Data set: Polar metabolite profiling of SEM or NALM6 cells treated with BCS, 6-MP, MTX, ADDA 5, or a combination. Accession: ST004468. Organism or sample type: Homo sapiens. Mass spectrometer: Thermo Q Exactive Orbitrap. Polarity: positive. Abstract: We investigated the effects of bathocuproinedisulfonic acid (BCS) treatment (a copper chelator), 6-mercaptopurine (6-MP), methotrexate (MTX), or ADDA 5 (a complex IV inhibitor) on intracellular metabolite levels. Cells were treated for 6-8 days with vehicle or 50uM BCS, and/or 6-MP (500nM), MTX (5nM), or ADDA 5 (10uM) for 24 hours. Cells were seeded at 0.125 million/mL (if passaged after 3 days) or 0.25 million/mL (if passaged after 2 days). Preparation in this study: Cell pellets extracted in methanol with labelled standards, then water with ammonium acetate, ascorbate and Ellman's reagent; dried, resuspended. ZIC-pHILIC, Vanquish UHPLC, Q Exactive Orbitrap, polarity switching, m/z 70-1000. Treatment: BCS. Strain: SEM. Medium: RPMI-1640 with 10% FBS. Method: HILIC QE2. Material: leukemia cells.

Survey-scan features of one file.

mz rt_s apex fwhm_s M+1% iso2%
215.066 521 7.2e6 9 9 -
174.040 521 6.5e6 19 7 -
86.060 521 5.3e6 15 - -
225.048 521 3.8e6 10 7 5
713.066 521 3.5e6 9 - -
74.060 521 3.4e6 10 - -
338.050 521 2.6e6 9 - -
711.069 521 2.5e6 9 6 -
293.098 521 2.4e6 24 - -
107.065 521 2.3e6 10 - -
78.067 521 2.1e6 9 - -
197.056 521 1.9e6 9 - -
340.047 521 1.9e6 9 - -
132.066 523 1.4e8 4 5 1
98.071 524 1.1e7 16 - -
132.066 526 1.1e8 10 - -
441.162 526 2.4e7 15 20 -
133.069 530 6.6e6 9 - -
258.110 531 1.8e8 10 9 1
165.088 531 1.3e7 6 - -
132.076 531 1.2e7 12 - -
156.077 531 8.6e6 6 6 -
104.107 531 7.7e6 6 - -
94.062 531 2.3e6 7 - -
90.055 531 2.1e6 6 - -
251.124 531 1.6e6 6 13 -
124.087 536 5.6e7 6 - -
118.079 539 3.0e6 13 - -
367.038 539 1.7e6 9 10 -
104.107 540 1.3e7 13 6 -
345.056 540 4.9e6 15 13 -
120.066 540 2.8e6 24 - -
94.062 540 2.6e6 6 - -
323.094 540 2.1e6 10 - -
90.055 540 1.9e6 6 - -
268.102 540 1.9e6 13 10 -
275.087 540 1.7e6 15 - -
170.058 542 1.1e7 10 5 -
174.040 542 2.8e6 35 - -
124.087 543 5.4e6 6 - -
348.070 543 4.9e6 13 11 -
126.022 546 6.8e6 4 - -
249.108 546 4.7e6 34 - -
146.093 546 3.2e6 13 - -
664.116 548 1.4e7 13 26 6
84.044 551 2.4e7 6 - -
101.071 551 8.1e6 7 - -
102.055 551 1.7e6 16 - -
126.022 552 2.0e7 7 2 4
147.081 552 1.8e6 13 - -
84.044 554 2.8e7 6 4 -
130.050 555 4.3e8 18 6 1
147.076 555 3.9e8 16 0 1
148.080 555 2.2e7 16 2 -
171.076 555 1.0e7 18 8 -
101.071 555 9.5e6 10 4 -
148.073 555 3.1e6 16 - -
232.081 557 1.6e6 26 11 43
233.077 559 7.2e6 18 10 -
141.018 561 1.7e6 19 10 -
361.057 564 5.6e6 18 14 -
133.061 565 7.1e7 12 4 1
263.087 565 5.3e7 10 10 1
245.077 565 7.9e6 10 9 -
177.039 565 6.1e6 19 - -
116.034 565 3.5e6 12 - -
215.066 565 1.7e6 15 10 -
87.055 567 7.3e6 9 4 -
322.076 567 1.7e6 18 11 -
333.086 568 3.1e7 18 12 4
191.066 568 6.4e6 12 7 -
106.050 568 5.8e6 9 3 -
192.050 568 5.3e6 16 7 -
347.072 568 4.5e6 12 10 -
383.038 568 3.9e6 13 10 -
329.061 568 3.8e6 12 15 -
257.077 568 3.6e6 10 12 -
336.090 568 3.4e6 18 8 -
120.066 568 2.4e6 12 - -
276.071 568 2.2e6 15 12 -
293.097 568 2.1e6 22 12 -
210.061 568 1.6e6 15 - -
294.081 570 8.2e6 9 12 2
250.092 570 5.4e6 12 9 -
104.071 570 3.0e6 12 - -
224.076 570 3.0e6 10 8 -
252.108 574 2.5e6 10 9 -
148.060 577 2.7e8 13 0 1
84.044 577 2.4e7 10 4 -
102.055 577 2.0e7 12 4 -
149.064 577 1.6e7 13 2 -
180.087 577 5.5e6 22 7 -
154.074 577 4.0e6 13 - -
144.066 577 2.7e6 13 8 -
162.076 581 1.7e7 23 - -
206.055 581 3.6e6 18 - -
184.073 583 7.5e8 19 6 1
367.139 583 5.1e7 10 11 2
399.144 583 7.4e6 15 16 5
125.000 583 5.8e6 12 - -
185.071 583 2.6e6 18 - -
262.050 584 6.6e6 19 5 5
144.066 586 2.3e6 13 - -
350.071 587 2.5e6 13 10 -
263.087 590 7.8e6 12 10 3
688.134 590 5.0e6 12 31 14
98.984 592 2.8e6 12 - -
134.045 592 1.9e6 13 - -
505.069 593 9.8e7 15 21 8
508.073 593 1.0e7 15 17 -
120.066 593 1.9e6 15 - -
527.052 593 1.8e6 19 - -
124.087 596 2.8e7 4 - -
173.021 599 9.4e6 9 4 2
98.984 599 6.0e6 12 - -
419.082 599 2.2e6 18 17 5
306.075 599 1.8e6 15 14 -
149.023 599 1.8e6 345 - -
477.081 600 1.8e7 18 19 3
321.092 600 5.4e6 18 13 4
196.061 600 4.1e6 12 10 -
131.118 600 2.0e6 18 - -
459.070 602 5.5e6 32 20 -
275.087 603 3.0e6 38 11 -
250.092 605 1.2e7 13 9 2
428.036 608 7.2e6 15 11 -
171.149 609 2.9e6 403 - -
120.066 611 8.6e6 10 5 -
230.066 611 2.4e6 18 11 -
166.071 613 2.8e8 18 6 1
320.108 613 4.0e6 15 13 5
608.089 613 3.9e6 15 19 7
204.087 615 1.8e6 16 - -
166.065 616 2.5e6 10 - -
184.067 616 1.9e6 12 - -
293.098 619 1.0e7 16 12 2
149.064 619 2.1e6 34 - -
294.082 619 1.6e6 28 - -
210.061 621 1.6e7 15 8 1
192.050 621 1.2e7 15 6 -
174.040 621 3.3e6 18 8 -
233.027 622 5.6e6 13 8 -
102.055 622 3.5e6 54 6 -
191.066 624 6.2e6 15 8 -
231.097 624 2.4e6 15 10 -
322.076 624 1.9e6 22 13 -
350.071 625 6.7e6 19 15 3
390.064 625 2.7e6 26 12 -
332.061 625 2.5e6 24 13 -
329.061 625 2.0e6 15 14 -
291.082 628 2.5e6 13 10 -
244.045 628 1.6e6 15 12 -
278.087 630 2.3e6 38 10 -
204.050 631 6.0e6 13 8 -
231.011 632 9.1e6 13 7 2
314.108 635 2.7e6 13 11 -
263.123 638 5.3e6 13 10 -
165.088 641 4.7e6 15 - -
369.054 652 3.1e6 13 13 3
347.072 653 5.8e6 18 11 3
489.085 655 2.1e6 13 19 -
391.098 659 2.8e6 16 16 -
340.087 662 8.1e6 21 12 3
210.061 667 1.6e7 12 7 1
508.003 669 2.6e7 16 12 3
529.972 669 8.0e6 16 25 15
737.993 669 3.6e6 13 31 20
570.998 669 2.5e6 18 25 16
405.009 671 3.0e6 16 11 3
365.082 672 6.5e6 19 12 2
136.062 672 2.9e6 44 6 -
226.056 672 2.0e6 13 7 -
177.051 678 1.7e7 4 - -
177.051 683 3.3e7 6 6 1
88.039 683 3.8e6 15 4 -
134.045 684 3.7e7 15 5 1
199.033 684 1.1e7 15 6 -
159.040 684 5.8e6 15 6 -
116.034 684 1.8e6 15 4 -
247.056 689 2.2e6 13 9 -
277.103 690 1.8e6 13 12 -
305.098 694 2.9e6 12 11 -
327.080 694 2.0e6 12 11 -
190.035 696 3.4e6 36 7 -
225.072 697 2.3e6 36 7 -
208.045 697 2.1e6 36 7 -
364.098 712 9.2e6 12 12 -
347.072 714 2.1e6 22 - -
307.077 715 4.1e6 13 10 2
247.056 715 4.0e6 15 8 -
165.087 717 1.5e7 6 - -
166.071 717 1.1e7 6 - -
148.061 717 8.4e6 6 - -
118.086 717 7.2e6 6 5 -
130.050 717 6.4e6 6 - -
231.097 717 5.2e6 9 - -
278.087 717 5.2e6 6 - -
134.045 717 4.6e6 6 - -
277.103 717 4.5e6 6 - -
147.077 717 4.3e6 6 - -
